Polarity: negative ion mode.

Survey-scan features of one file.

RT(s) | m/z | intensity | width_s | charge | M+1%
1005 | 228.849 | 5.1e0 | 7 | - | -
1005 | 691.546 | 4.1e0 | 9 | - | -
1007 | 113.844 | 3.0e0 | 10 | - | -
1007 | 101.169 | 2.0e0 | 8 | - | -
1008 | 926.215 | 1.3e1 | 11 | - | -
1008 | 113.256 | 3.0e0 | 8 | - | -
1009 | 102.934 | 1.2e1 | 14 | - | -
1009 | 117.030 | 6.1e0 | 16 | - | -
1010 | 425.101 | 8.1e0 | 11 | - | -
1010 | 144.881 | 6.1e0 | 7 | - | -
1011 | 228.859 | 1.1e1 | 9 | - | -
1011 | 116.469 | 4.1e0 | 7 | - | -
1011 | 236.816 | 3.0e0 | 8 | - | -
1011 | 171.874 | 2.0e0 | 7 | - | -
1012 | 223.067 | 2.0e0 | 7 | - | -
1013 | 178.847 | 7.1e0 | 13 | - | -
1014 | 198.865 | 9.1e0 | 14 | - | -
1014 | 116.093 | 9.1e0 | 10 | - | -
1014 | 113.542 | 4.1e0 | 6 | - | -
1014 | 113.780 | 3.7e0 | 10 | - | -
1014 | 113.441 | 2.0e0 | 9 | - | -
1015 | 100.179 | 4.1e0 | 12 | - | -
1015 | 113.158 | 3.0e0 | 9 | - | -
1017 | 113.991 | 1.0e1 | 11 | - | -
1017 | 116.481 | 4.1e0 | 11 | - | -
1017 | 119.920 | 4.1e0 | 5 | - | -
1018 | 178.844 | 1.6e1 | 9 | - | -
1018 | 397.221 | 1.5e1 | 7 | - | -
1018 | 926.238 | 1.5e1 | 7 | - | -
1018 | 169.879 | 1.2e1 | 8 | - | -
1018 | 167.879 | 5.1e0 | 7 | - | -
1018 | 117.117 | 3.0e0 | 5 | - | -
1018 | 114.826 | 3.0e0 | 7 | - | -
1018 | 185.859 | 3.0e0 | 7 | - | -
1018 | 280.978 | 3.0e0 | 7 | - | -
1019 | 135.973 | 4.1e0 | 6 | - | -
1019 | 499.354 | 2.0e0 | 8 | - | -
1020 | 715.176 | 7.1e0 | 5 | - | -
1021 | 1001.281 | 5.1e0 | 14 | - | -
1021 | 101.183 | 3.0e0 | 8 | - | -
1022 | 117.824 | 7.1e0 | 5 | - | -
1022 | 100.654 | 3.0e0 | 10 | - | -
1024 | 102.937 | 1.2e1 | 5 | - | -
1024 | 240.837 | 2.0e0 | 11 | - | -
1025 | 709.612 | 4.1e0 | 5 | - | -
1026 | 216.852 | 7.1e0 | 7 | - | -
1026 | 202.859 | 4.1e0 | 6 | - | -
1026 | 161.912 | 4.1e0 | 12 | - | -
1026 | 115.869 | 4.1e0 | 11 | - | -
1027 | 187.101 | 4.1e0 | 5 | - | -
1027 | 117.200 | 4.1e0 | 9 | - | -
1027 | 136.893 | 3.0e0 | 3 | - | -
1028 | 294.187 | 5.1e0 | 11 | - | -
1028 | 268.975 | 3.0e0 | 16 | - | -
1029 | 228.854 | 9.1e0 | 13 | - | -
1029 | 180.837 | 4.1e0 | 6 | - | -
1029 | 112.932 | 2.0e0 | 12 | - | -
1030 | 518.950 | 4.1e0 | 8 | - | -
1030 | 145.931 | 3.3e0 | 6 | - | -
1032 | 102.933 | 1.4e1 | 8 | - | -
1032 | 117.860 | 3.0e0 | 7 | - | -
1033 | 132.923 | 1.6e1 | 11 | - | -
1033 | 425.103 | 5.1e0 | 9 | - | -
1033 | 165.026 | 3.0e0 | 7 | - | -
1033 | 120.045 | 2.0e0 | 5 | - | -
1034 | 295.184 | 5.1e0 | 8 | - | -
1034 | 142.883 | 5.1e0 | 10 | - | -
1034 | 101.558 | 2.0e0 | 5 | - | -
1035 | 397.226 | 1.1e1 | 11 | - | -
1035 | 117.584 | 5.1e0 | 6 | - | -
1035 | 457.295 | 4.1e0 | 10 | - | -
1035 | 117.459 | 3.0e0 | 11 | - | -
1035 | 100.534 | 2.0e0 | 8 | - | -
1036 | 134.892 | 7.1e0 | 4 | - | -
1036 | 115.791 | 3.0e0 | 13 | - | -
1036 | 100.585 | 2.0e0 | 9 | - | -
1037 | 116.992 | 2.3e0 | 11 | - | -
1037 | 190.891 | 2.0e0 | 10 | - | -
1038 | 113.988 | 1.1e1 | 12 | - | -
1038 | 637.159 | 1.0e1 | 6 | - | -
1039 | 735.196 | 2.0e0 | 6 | - | -
1039 | 155.884 | 2.0e0 | 8 | - | -
1040 | 128.035 | 6.1e0 | 22 | - | -
1040 | 113.251 | 5.1e0 | 15 | - | -
1040 | 115.756 | 3.0e0 | 12 | - | -
1041 | 518.976 | 6.1e0 | 6 | - | -
1042 | 265.153 | 7.8e0 | 10 | - | -
1042 | 169.872 | 7.1e0 | 7 | - | -
1042 | 183.986 | 4.1e0 | 11 | - | -
1043 | 101.484 | 3.0e0 | 6 | - | -
1044 | 114.056 | 3.0e0 | 5 | - | -
1044 | 928.226 | 3.0e0 | 12 | - | -
1044 | 118.014 | 3.0e0 | 13 | - | -
1045 | 119.053 | 4.1e0 | 11 | - | -
1045 | 107.017 | 2.0e0 | 14 | - | -
1046 | 116.100 | 1.0e1 | 6 | - | -
1046 | 195.862 | 3.0e0 | 6 | - | -
1047 | 116.622 | 3.6e0 | 8 | - | -
1047 | 129.014 | 3.0e0 | 7 | - | -
1048 | 166.994 | 6.1e0 | 7 | - | -
